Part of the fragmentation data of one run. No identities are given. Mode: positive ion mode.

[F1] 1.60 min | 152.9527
116.9323 50
134.9422 100
135.9434 5
152.9523 65

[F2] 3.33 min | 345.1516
84.0822 6
129.1024 13
130.0866 8
345.1524 100

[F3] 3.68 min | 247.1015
69.0340 9
100.9917 36
113.0346 9
117.0393 27
119.0014 31
124.9924 9
125.0358 13
126.0437 46
128.9864 11
138.0448 9
139.0532 51
143.0024 16
144.0429 21
145.0179 100
147.0468 9
148.0578 10
161.0640 9
163.0283 97
166.0584 10
181.0387 29
181.0615 17
189.0440 52
190.0673 9
203.0765 35
207.0546 76
225.0875 34
233.0705 28
247.1008 17

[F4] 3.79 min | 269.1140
69.0342 19
100.9911 50
113.0359 19
117.0384 22
119.0014 33
125.0356 15
126.0438 67
138.0438 21
139.0520 88
145.0170 100
147.0478 18
152.0596 27
160.0563 15
161.0644 48
163.0269 99
166.0576 29
174.0726 14
181.0380 31
181.0620 23
189.0438 75
203.0750 41
207.0536 85
216.0839 16
225.0886 91
233.0695 74
247.1010 74
251.0802 36
269.1147 63

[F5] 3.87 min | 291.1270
100.9906 15
117.0385 10
126.0438 31
138.0439 13
139.0515 71
145.0168 47
147.0486 8
148.0571 17
152.0595 21
160.0569 14
161.0644 54
163.0269 53
166.0565 20
174.0717 13
181.0383 15
182.0706 9
188.0690 11
189.0426 45
203.0747 15
207.0525 58
225.0875 32
233.0684 60
238.0950 11
247.1001 43
251.0792 36
269.1135 71
277.0948 35
291.1270 100

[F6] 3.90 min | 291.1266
100.9906 20
117.0388 9
119.0023 18
126.0438 39
138.0448 12
139.0518 70
145.0159 61
152.0596 32
153.0498 10
160.0563 17
161.0659 46
163.0273 54
166.0561 19
174.0722 18
181.0374 13
181.0603 10
189.0425 63
203.0750 25
207.0527 56
216.0843 10
225.0881 41
233.0684 53
238.0950 11
247.1000 34
251.0781 44
269.1133 68
277.0940 32
291.1257 100

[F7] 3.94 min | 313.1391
100.9905 7
126.0433 10
139.0511 27
145.0164 23
148.0558 7
152.0591 10
160.0566 17
161.0641 46
163.0267 22
166.0557 8
174.0711 12
181.0378 7
182.0692 8
183.0765 12
188.0689 6
189.0423 32
203.0734 7
207.0526 32
225.0858 13
233.0680 39
238.0943 10
247.1006 11
251.0785 24
260.1090 7
269.1133 23
277.0940 27
291.1262 51
313.1392 100

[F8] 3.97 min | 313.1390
100.9916 11
126.0441 11
138.0418 7
139.0505 36
145.0157 27
148.0575 8
152.0582 11
160.0558 16
161.0643 56
163.0262 27
166.0558 11
174.0701 12
181.0385 10
182.0692 11
183.0766 15
189.0418 36
207.0522 34
216.0820 9
225.0867 13
233.0680 46
238.0952 13
247.0980 12
251.0790 33
260.1087 10
269.1128 30
277.0950 31
291.1256 61
313.1391 100

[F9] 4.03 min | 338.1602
89.0598 9
99.0440 17
100.9910 8
139.0511 15
145.0155 13
160.0553 10
161.0645 28
163.0271 15
183.0768 12
189.0418 31
190.0452 9
193.0652 12
207.0526 33
208.0553 7
233.0674 33
234.0714 10
251.0775 22
277.0925 18
303.1395 10
305.1515 11
313.1356 11
314.1401 11
321.1201 10
331.1706 13
335.1508 10
335.6531 100
336.1535 39
338.1586 13

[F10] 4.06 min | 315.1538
89.0595 6
100.9911 6
139.0505 14
145.0160 23
152.0601 7
161.0636 24
163.0273 25
174.0712 18
181.0366 7
183.0769 15
189.0415 35
196.0845 15
205.0911 9
207.0522 37
218.0968 11
227.1024 6
233.0676 52
234.0715 6
240.1099 8
249.1153 5
251.0777 42
259.0830 5
271.1295 13
277.0934 42
291.1246 5
293.1410 36
313.1396 10
315.1541 100

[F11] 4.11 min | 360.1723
89.0592 19
99.0439 28
111.0433 21
133.0844 18
139.0513 17
145.0165 11
161.0634 21
183.0753 14
189.0435 26
207.0513 27
233.0663 29
251.0785 22
259.1114 12
261.1293 13
277.0931 24
303.1376 26
305.1553 25
321.1184 11
331.1691 24
335.1500 12
335.6514 17
347.1642 30
349.1773 14
357.1640 22
357.6660 91
358.1656 38
358.6704 11
360.1724 100

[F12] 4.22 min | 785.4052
89.0593 1
133.0846 1
765.4286 1
785.4057 100

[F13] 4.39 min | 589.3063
87.0432 4
89.0587 13
133.0837 19
155.0677 4
177.1091 6
261.1259 3
305.1520 4
349.1770 4
393.2021 6
437.2275 6
481.2526 5
564.2806 5
586.2930 86
586.7950 49
587.2962 22
587.7972 6
589.3019 100

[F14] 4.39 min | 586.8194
87.0432 19
89.0586 75
95.0479 9
111.0423 17
113.0575 8
131.0679 8
133.0835 100
137.0573 12
155.0676 21
175.0931 7
177.1089 32
195.1190 9
199.0923 14
217.1005 12
239.1438 8
243.1181 13
261.1258 15
287.1430 13
305.1505 16
331.1690 10
349.1767 18
375.1929 7
393.2020 24
437.2278 30
481.2526 20
525.2783 13
564.2798 21
564.7823 11

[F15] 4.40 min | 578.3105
87.0435 21
89.0586 76
111.0425 17
131.0678 9
133.0835 100
137.0574 10
155.0676 20
173.0758 13
177.1090 32
195.1194 10
199.0919 10
217.1007 22
243.1171 15
261.1256 29
283.1693 8
287.1434 11
305.1514 34
349.1765 42
375.1921 8
393.2014 51
394.2057 12
437.2274 56
438.2292 12
481.2523 37
482.2572 10
503.2368 9
525.2773 20
578.3044 14

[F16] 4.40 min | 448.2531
87.0428 18
89.0585 95
99.0428 15
111.0422 18
122.0630 10
133.0837 100
144.0744 27
163.0243 10
166.0858 11
177.1082 44
189.0383 14
207.0525 15
218.0938 10
221.1342 10
233.0647 29
240.1074 11
251.0753 20
277.0910 26
349.1777 13
391.1870 11
393.2015 13
425.2159 15
435.2131 11
437.2279 11
445.2122 56
445.7150 31
446.2133 11

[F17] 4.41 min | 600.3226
87.0430 20
89.0586 78
95.0479 8
111.0420 15
133.0834 100
134.0866 8
137.0574 10
155.0671 18
173.0749 9
177.1089 36
195.1187 10
199.0926 14
217.1001 21
239.1442 9
243.1173 14
261.1251 31
287.1426 13
305.1507 35
331.1686 10
349.1759 38
393.2019 48
394.2056 10
437.2269 52
438.2311 9
481.2526 36
482.2550 8
525.2769 17
600.3175 17

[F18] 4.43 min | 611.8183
87.0430 7
89.0586 28
111.0420 6
133.0835 41
137.0568 5
155.0674 8
177.1086 14
199.0921 5
217.1010 4
243.1181 5
261.1256 5
287.1427 5
305.1509 6
331.1687 4
349.1762 7
393.2019 9
437.2270 11
481.2522 9
525.2782 6
586.2932 5
586.7931 4
608.3054 81
608.8072 87
609.3080 35
609.8090 12
610.3062 7
611.8159 100

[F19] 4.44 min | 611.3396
87.0428 10
89.0583 42
111.0418 9
113.0575 4
131.0678 4
133.0832 56
137.0568 6
155.0671 10
177.1085 16
199.0921 6
243.1174 5
261.1256 4
287.1427 5
305.1504 5
349.1754 5
393.2004 7
437.2253 8
481.2510 8
525.2764 5
586.2915 6
608.3046 100
608.8061 57
609.3063 27
609.8090 8

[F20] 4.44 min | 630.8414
87.0428 15
89.0584 71
111.0419 13
131.0671 8
133.0831 100
134.0868 7
137.0568 9
155.0669 16
177.1082 35
199.0918 12
217.1002 15
243.1171 15
261.1252 21
287.1419 14
305.1500 24
331.1673 10
349.1757 25
375.1932 9
393.2006 33
437.2257 42
438.2290 8
481.2516 38
482.2540 8
525.2761 21
569.3010 8
608.3043 25
608.8060 14
609.3039 11

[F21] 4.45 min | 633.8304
89.0584 13
133.0831 18
177.1082 6
261.1249 5
305.1502 5
349.1758 5
393.2005 7
437.2262 9
481.2507 8
525.2763 5
608.3043 5
630.3166 85
630.8183 86
631.3195 36
631.8210 13
632.3172 6
633.8270 100

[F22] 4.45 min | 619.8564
87.0429 17
89.0585 72
95.0474 8
111.0418 14
113.0577 7
131.0670 8
133.0831 100
137.0566 9
155.0670 18
175.0928 7
177.1082 35
195.1182 10
199.0917 13
217.1000 15
239.1438 9
243.1164 13
261.1247 23
283.1688 8
287.1417 13
305.1502 28
331.1672 9
349.1754 31
393.2007 40
437.2263 45
438.2287 8
481.2517 35
525.2761 20
569.3018 8

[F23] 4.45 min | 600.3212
87.0428 21
89.0584 83
111.0420 15
133.0828 100
137.0571 10
155.0669 17
173.0756 10
175.0927 8
177.1083 34
195.1195 10
199.0914 13
217.0994 16
239.1437 9
243.1165 14
261.1241 25
287.1423 10
305.1502 31
331.1672 7
349.1748 37
393.2001 54
394.2035 11
437.2249 51
438.2279 12
481.2508 43
482.2559 11
525.2774 22
569.3014 10
600.3168 12

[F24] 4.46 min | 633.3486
87.0428 7
89.0583 29
111.0419 5
133.0831 40
137.0566 4
155.0669 7
177.1081 13
199.0919 4
243.1168 4
287.1416 4
305.1498 5
349.1752 5
393.1999 6
437.2256 8
481.2509 8
525.2759 5
608.3038 4
630.3165 100
630.8181 60
631.3192 29
631.8208 9

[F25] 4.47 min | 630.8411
87.0426 17
89.0584 67
95.0473 6
111.0416 12
113.0575 7
131.0674 8
133.0831 100
134.0865 6
137.0567 11
155.0669 17
175.0927 6
177.1083 35
195.1182 8
199.0919 10
239.1433 8
243.1168 11
261.1253 9
283.1687 7
287.1425 12
305.1500 10
331.1674 9
349.1745 10
375.1924 7
393.2006 14
437.2255 18
481.2511 18
525.2757 11
608.3024 9

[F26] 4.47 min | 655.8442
89.0584 12
133.0830 18
177.1084 6
261.1246 4
305.1501 5
349.1754 5
393.1999 6
437.2256 8
481.2509 8
525.2763 5
630.3162 4
652.3287 81
652.8303 81
653.3312 35
653.8331 12
654.3292 6
655.8391 100

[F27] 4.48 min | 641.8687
87.0428 15
89.0583 67
111.0418 12
131.0670 8
133.0831 100
137.0566 9
155.0668 14
175.0926 7
177.1082 36
195.1186 7
199.0919 11
217.0998 13
239.1430 10
243.1166 12
261.1252 19
283.1687 8
287.1422 13
305.1505 26
327.1942 6
331.1677 11
349.1750 27
375.1929 8
393.2004 35
437.2260 42
438.2304 7
481.2515 35
525.2769 21
569.3007 9

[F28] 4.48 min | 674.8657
87.0426 13
89.0584 58
111.0420 10
131.0672 9
133.0830 100
137.0564 8
155.0671 15
177.1082 37
199.0917 9
217.0997 9
221.1327 7
239.1437 8
243.1165 12
261.1253 14
283.1685 7
287.1424 12
305.1500 19
331.1672 11
349.1752 20
375.1922 9
393.2007 20
419.2181 8
437.2260 26
481.2504 28
482.2533 7
525.2769 20
569.3003 9
652.3297 11

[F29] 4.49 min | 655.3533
87.0427 5
89.0583 22
133.0829 32
155.0668 5
177.1081 11
349.1748 5
393.1999 6
437.2258 7
481.2501 8
525.2760 6
652.3286 100
652.8304 63
653.3314 30
653.8323 9

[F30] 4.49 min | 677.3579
89.0583 8
133.0830 13
177.1084 4
349.1749 3
393.2004 4
437.2259 5
481.2513 5
525.2764 3
674.3416 77
674.8431 51
675.3442 24
675.8457 8
677.3502 100

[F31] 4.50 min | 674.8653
87.0428 14
89.0583 61
111.0417 10
131.0675 8
133.0831 100
137.0566 8
155.0668 13
175.0925 8
177.1080 37
199.0912 10
217.0991 10
243.1164 11
261.1250 16
287.1412 12
305.1502 18
331.1675 10
349.1749 20
375.1915 8
393.2003 24
419.2166 7
437.2254 31
481.2504 33
482.2540 7
525.2757 24
569.2996 13
652.3294 14
652.8323 8
653.3278 8

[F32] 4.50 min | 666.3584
87.0427 17
89.0582 65
111.0414 11
133.0830 100
134.0860 8
137.0564 9
155.0670 14
175.0926 8
177.1082 38
199.0917 11
217.0997 12
239.1432 9
243.1167 13
261.1250 21
283.1690 8
287.1418 12
305.1497 25
331.1668 9
349.1751 28
375.1921 8
393.2000 33
437.2255 40
438.2285 9
481.2505 37
482.2536 8
525.2758 24
569.3003 12
666.3520 14

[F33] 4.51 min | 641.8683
87.0427 18
89.0583 69
111.0414 11
131.0677 9
133.0830 100
155.0667 14
175.0924 7
177.1082 34
195.1182 9
199.0917 9
217.0989 11
239.1436 10
243.1160 12
261.1247 19
283.1688 7
287.1422 11
305.1500 24
331.1684 8
349.1746 26
375.1925 8
393.2007 35
437.2254 40
438.2280 8
481.2499 40
482.2548 8
525.2751 25
569.3022 13
640.3312 8

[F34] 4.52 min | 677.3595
87.0426 5
89.0582 19
133.0828 28
155.0667 4
177.1078 10
305.1491 4
349.1741 4
393.2000 5
437.2247 7
481.2498 8
525.2750 6
674.3404 100
674.8419 66
675.3431 32
675.8445 10

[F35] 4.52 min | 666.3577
87.0427 16
89.0581 66
111.0417 10
133.0830 100
134.0865 8
137.0564 8
155.0665 13
177.1078 35
199.0918 9
217.0989 12
239.1431 9
243.1161 11
261.1243 20
283.1686 8
287.1413 12
305.1494 25
331.1660 10
349.1743 28
375.1916 7
393.1996 35
437.2245 44
438.2291 9
481.2496 44
482.2531 9
525.2758 30
526.2776 7
569.3002 15
666.3525 12

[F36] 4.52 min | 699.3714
89.0582 8
133.0828 14
177.1078 5
349.1742 3
393.1999 4
437.2240 5
481.2493 5
525.2744 4
696.3528 74
696.8541 51
697.3554 25
697.8569 8
699.3613 100

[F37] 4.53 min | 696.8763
87.0426 14
89.0582 63
111.0415 9
131.0670 8
133.0828 100
134.0861 7
137.0562 8
155.0665 12
175.0921 7
177.1077 38
199.0913 9
217.0991 9
221.1324 6
243.1163 9
261.1239 13
287.1413 12
305.1491 18
331.1664 9
349.1748 19
375.1920 8
393.1995 20
419.2164 6
437.2245 27
481.2495 31
482.2522 8
525.2746 25
569.3001 14
674.3406 10

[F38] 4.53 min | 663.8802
87.0424 17
89.0582 69
95.0477 7
111.0415 9
131.0668 9
133.0827 100
137.0559 10
155.0666 13
175.0926 8
177.1079 41
199.0911 9
217.0992 11
239.1429 9
243.1162 11
261.1241 18
283.1677 8
287.1409 11
305.1497 22
331.1666 9
349.1749 27
393.1996 33
437.2242 41
438.2300 8
481.2497 41
482.2530 8
525.2741 27
569.3000 15
613.3256 7

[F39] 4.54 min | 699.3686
87.0427 3
89.0581 12
133.0826 18
177.1077 7
305.1493 3
349.1740 3
393.1994 4
437.2246 5
481.2493 6
525.2748 5
569.2990 3
696.3523 69
696.8538 48
697.3548 23
697.8566 7
699.3608 100

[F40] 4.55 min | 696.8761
87.0426 14
89.0582 57
111.0413 9
131.0670 8
133.0826 100
134.0860 6
137.0561 7
155.0664 12
175.0918 7
177.1077 37
199.0913 8
221.1324 6
239.1423 6
243.1160 9
261.1243 9
283.1679 6
287.1415 10
305.1493 11
331.1664 9
349.1740 14
375.1909 7
393.1991 15
437.2244 20
481.2493 25
482.2525 6
525.2744 20
569.2994 13
674.3405 7

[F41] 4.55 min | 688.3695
87.0424 15
89.0581 64
111.0412 9
131.0672 9
133.0826 100
134.0861 8
137.0562 8
155.0662 12
175.0919 8
177.1077 39
199.0910 9
217.0987 10
239.1432 7
243.1161 11
261.1240 17
287.1416 11
305.1491 24
331.1670 9
349.1744 26
393.1992 30
437.2239 38
438.2283 8
481.2495 42
482.2526 10
525.2747 31
569.2999 18
613.3231 7
688.3641 11

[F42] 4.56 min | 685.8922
87.0425 14
89.0581 63
111.0415 9
131.0669 8
133.0827 100
134.0858 7
137.0563 7
155.0663 12
175.0919 7
177.1077 37
199.0905 8
217.0991 8
239.1427 8
243.1166 9
261.1235 15
283.1680 8
287.1408 11
305.1494 22
327.1928 7
331.1658 9
349.1741 21
375.1911 7
393.1993 25
437.2242 33
481.2501 39
525.2744 27
569.3000 16
613.3247 7

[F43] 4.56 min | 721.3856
89.0582 13
133.0826 21
177.1075 8
349.1738 5
393.1987 5
437.2245 6
481.2486 7
525.2740 7
569.2991 4
718.3647 100
718.8658 73
719.3677 35
719.8682 11

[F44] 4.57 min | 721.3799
87.0425 3
89.0580 10
133.0825 17
177.1074 6
305.1489 3
349.1740 3
393.1990 3
437.2239 5
481.2495 6
525.2737 5
569.2989 4
718.3642 62
718.8657 45
719.3670 22
719.8682 7
721.3729 100

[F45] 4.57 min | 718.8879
87.0427 14
89.0581 61
111.0416 8
113.0570 6
131.0671 8
133.0826 100
134.0857 6
137.0561 8
155.0661 11
175.0922 7
177.1077 35
199.0917 6
221.1327 6
243.1159 8
261.1241 8
283.1675 6
287.1411 9
305.1492 10
331.1660 7
349.1741 13
375.1907 7
393.1987 15
437.2241 19
481.2490 23
482.2526 6
525.2742 22
569.2996 14
613.3243 8

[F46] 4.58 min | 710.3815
87.0426 14
89.0582 61
111.0416 9
131.0669 8
133.0826 100
134.0858 7
137.0567 8
155.0665 12
175.0924 8
177.1078 37
199.0913 8
217.0992 8
221.1327 8
243.1165 9
261.1236 14
287.1406 10
305.1491 20
331.1661 9
349.1742 24
393.1992 28
437.2245 35
481.2490 37
482.2527 9
525.2748 33
526.2784 8
569.2998 19
613.3249 10
710.3763 10

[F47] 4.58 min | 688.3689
87.0429 15
89.0581 64
111.0417 10
131.0674 10
133.0826 100
134.0860 9
137.0562 7
155.0662 11
177.1078 35
217.0990 9
221.1339 7
239.1428 8
243.1166 11
261.1243 15
283.1678 8
287.1415 10
305.1492 22
331.1662 8
349.1737 21
393.1989 30
437.2243 38
481.2482 40
482.2519 9
525.2747 33
526.2762 7
569.2995 17
613.3263 8
688.3649 9

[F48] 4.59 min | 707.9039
87.0425 15
89.0581 60
111.0414 8
131.0672 8
133.0826 100
134.0863 7
137.0564 8
155.0663 10
177.1076 41
199.0910 8
217.0989 8
221.1331 7
239.1425 8
243.1163 8
261.1242 13
283.1675 8
287.1413 10
305.1493 17
327.1931 7
331.1651 8
349.1749 22
393.1983 25
437.2243 32
481.2495 35
525.2744 28
526.2781 6
569.3000 19
613.3253 9

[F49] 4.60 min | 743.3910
87.0424 2
89.0580 10
133.0825 17
177.1073 6
305.1483 2
349.1736 3
393.1990 3
437.2238 4
481.2487 5
525.2738 5
569.2989 4
740.3763 57
740.8778 43
741.3791 21
741.8800 8
743.3851 100

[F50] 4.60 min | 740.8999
87.0427 13
89.0580 56
111.0412 7
131.0670 8
133.0824 100
134.0860 7
137.0560 7
155.0659 12
175.0921 8
177.1075 42
199.0908 7
221.1325 9
243.1163 8
261.1241 8
283.1671 6
287.1409 10
305.1485 11
331.1657 9
349.1738 14
375.1913 7
393.1987 15
419.2157 7
437.2232 20
481.2480 25
525.2747 25
526.2765 7
569.2980 18
613.3235 10

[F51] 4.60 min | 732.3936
87.0425 15
89.0581 56
131.0671 9
133.0824 100
155.0664 11
175.0922 7
177.1074 38
199.0916 7
217.0986 7
221.1326 7
239.1419 7
243.1157 8
261.1240 13
283.1671 7
287.1407 9
305.1489 17
331.1656 9
349.1738 21
375.1910 7
393.1988 24
437.2240 30
481.2492 33
482.2531 8
525.2739 28
526.2785 7
569.2988 20
613.3253 11
732.3873 8

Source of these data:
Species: Mus musculus
Mass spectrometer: maXis
Preparation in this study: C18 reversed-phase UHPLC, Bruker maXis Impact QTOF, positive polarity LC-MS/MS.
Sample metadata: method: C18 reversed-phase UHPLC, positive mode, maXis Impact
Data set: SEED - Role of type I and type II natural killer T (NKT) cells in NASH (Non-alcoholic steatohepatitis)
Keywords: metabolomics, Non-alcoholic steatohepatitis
